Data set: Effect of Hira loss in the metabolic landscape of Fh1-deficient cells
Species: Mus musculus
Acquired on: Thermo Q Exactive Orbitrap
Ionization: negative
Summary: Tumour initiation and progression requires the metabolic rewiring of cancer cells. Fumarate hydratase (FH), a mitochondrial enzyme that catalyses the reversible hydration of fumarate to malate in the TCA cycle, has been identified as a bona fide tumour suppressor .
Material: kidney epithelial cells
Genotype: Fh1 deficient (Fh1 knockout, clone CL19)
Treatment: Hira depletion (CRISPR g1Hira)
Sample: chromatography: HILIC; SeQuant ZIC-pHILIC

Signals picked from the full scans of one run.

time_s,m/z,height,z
712,272.925,1.1e5,-
712,573.967,1.0e5,-
713,314.906,7.4e5,-
713,412.883,6.3e5,-
713,406.035,5.5e5,-
713,255.913,3.3e5,-
713,219.171,2.1e5,-
713,514.825,2.0e5,-
713,252.925,1.8e5,-
713,144.067,1.6e5,-
713,554.780,1.6e5,-
713,276.886,1.5e5,-
713,296.870,1.5e5,-
713,444.830,1.3e5,-
713,482.962,1.2e5,-
713,435.825,1.0e5,-
714,216.929,9.3e5,-
714,404.054,7.3e5,-
714,71.013,5.6e5,-
714,175.947,3.2e5,-
714,652.757,3.0e5,-
714,352.891,2.2e5,-
714,73.232,1.8e5,-
714,140.977,1.3e5,-
714,634.746,1.2e5,-
714,148.041,1.2e5,-
714,125.097,1.2e5,-
714,93.019,9.8e4,-
715,96.966,9.8e5,-
715,96.961,8.7e5,-
715,488.878,6.7e5,-
715,96.974,3.8e5,-
715,176.943,3.6e5,-
715,118.952,3.5e5,-
715,474.814,3.3e5,-
715,169.850,2.7e5,-
715,96.965,2.3e5,-
715,475.991,2.3e5,-
715,572.791,1.9e5,-
715,194.877,1.4e5,-
715,496.864,1.3e5,-
715,684.831,1.3e5,-
716,194.954,3.8e5,-
716,198.918,3.4e5,-
716,504.013,3.1e5,-
716,194.959,2.4e5,-
716,322.045,1.8e5,-
716,336.062,1.1e5,-
716,325.875,1.1e5,-
717,513.824,2.4e5,-
717,96.995,2.1e5,-
717,194.932,1.3e5,-
717,732.724,1.3e5,-
719,133.052,3.9e5,-
719,586.855,3.3e5,-
719,316.869,2.5e5,-
719,115.010,2.3e5,-
719,326.092,2.1e5,-
719,144.111,1.9e5,-
719,125.900,1.7e5,-
719,112.041,1.5e5,-
719,149.097,1.5e5,-
720,231.015,9.2e5,-
721,87.009,8.0e5,-
721,534.805,1.6e5,-
722,129.033,5.4e5,-
722,230.992,3.7e5,-
722,167.852,2.0e5,-
722,136.962,1.5e5,-
722,238.978,1.4e5,-
722,136.986,1.4e5,-
723,133.020,2.0e5,-
723,239.060,1.6e5,-
724,80.965,3.6e5,-
724,203.068,2.5e5,-
724,139.051,1.4e5,-
724,151.040,1.3e5,-
724,152.927,1.0e5,-
724,102.020,9.9e4,-
724,311.169,9.7e4,-
726,357.000,4.4e5,-
726,261.039,2.0e5,-
726,252.925,1.4e5,-
726,103.004,7.7e4,-
727,510.861,2.5e5,-
727,125.900,1.6e5,-
727,93.019,8.7e4,-
727,200.944,8.5e4,-
727,359.016,7.6e4,-
728,98.974,5.6e5,-
728,265.148,2.7e5,-
728,105.019,1.9e5,-
728,323.029,1.1e5,-
729,96.973,4.9e5,-
729,207.103,1.4e5,-
729,608.838,1.3e5,-
729,96.976,1.3e5,-
729,221.151,1.1e5,-
729,198.899,9.6e4,-
729,489.995,7.6e4,-
730,152.535,9.8e4,-
730,264.743,7.7e4,-
730,88.048,7.6e4,-
731,241.012,3.8e5,-
731,96.966,2.1e5,-
732,93.035,1.0e6,-
732,135.945,2.2e5,-
732,215.010,1.6e5,-
732,155.035,9.3e4,-
732,171.848,8.2e4,-
734,189.052,5.6e5,1
734,338.989,3.8e5,-
734,96.974,1.7e5,-
734,198.992,1.6e5,-
734,96.981,9.9e4,-
734,99.045,8.3e4,-
734,182.997,7.5e4,-
735,364.945,2.9e5,-
735,268.917,1.3e5,-
735,150.980,1.2e5,-
735,309.006,1.1e5,-
735,137.941,9.4e4,-
736,266.959,2.7e5,-
736,535.039,2.4e5,-
736,176.930,8.7e4,-
739,485.070,1.9e5,-
739,583.048,1.3e5,-
741,271.105,6.0e5,1
741,135.045,1.9e5,-
741,144.054,1.2e5,-
741,72.280,8.9e4,-
741,290.113,8.6e4,-
741,199.134,7.7e4,-
741,681.024,7.4e4,-
742,282.021,4.2e5,2
742,663.026,1.6e5,-
742,141.264,1.3e5,-
742,137.025,9.1e4,-
742,213.187,8.6e4,-
742,461.161,7.8e4,-
742,93.009,7.5e4,-
743,480.983,3.3e5,-
743,98.967,2.0e5,-
743,125.900,2.0e5,-
743,205.160,1.3e5,-
743,685.007,8.6e4,-
743,268.998,7.7e4,-
744,236.984,2.6e5,-
745,96.965,1.9e5,-
745,85.004,7.9e4,-
746,256.237,7.6e4,-
748,184.002,4.7e5,-
748,111.020,1.2e5,-
748,281.979,8.6e4,-
749,273.013,3.5e5,-
749,273.004,1.9e5,-
749,88.004,1.0e5,-
750,80.965,2.9e5,-
750,370.991,1.1e5,-
750,141.003,1.1e5,-
751,155.035,7.7e4,-
752,234.969,1.2e5,-
752,534.806,1.1e5,-
752,514.825,7.7e4,-
753,288.132,5.1e5,1
753,425.082,3.1e5,1
753,362.052,1.8e5,-
753,632.783,8.6e4,-
755,216.982,7.1e5,1
755,136.992,6.6e5,-
755,363.126,1.6e5,-
755,319.044,1.5e5,-
756,194.901,2.7e5,-
756,272.001,1.4e5,-
757,198.894,1.6e5,-
757,135.971,1.3e5,-
758,93.035,1.0e6,-
758,454.977,2.1e5,-
758,125.900,2.0e5,-
758,500.974,1.5e5,-
758,118.999,1.0e5,-
759,373.101,4.2e5,1
759,149.009,1.4e5,-
760,426.023,6.8e5,1
760,356.990,4.4e5,1
760,603.967,3.5e5,1
760,219.165,8.8e4,-
760,701.943,8.1e4,-
762,440.133,2.9e5,1
762,154.975,9.7e4,-
762,126.499,8.3e4,-
763,527.958,3.8e5,1
763,219.563,3.2e5,-
763,282.963,2.7e5,-
764,129.092,9.2e5,-
764,506.004,1.2e5,-
764,284.911,1.0e5,-
764,325.001,7.5e4,-
765,282.954,8.6e5,-
765,94.038,9.5e4,-
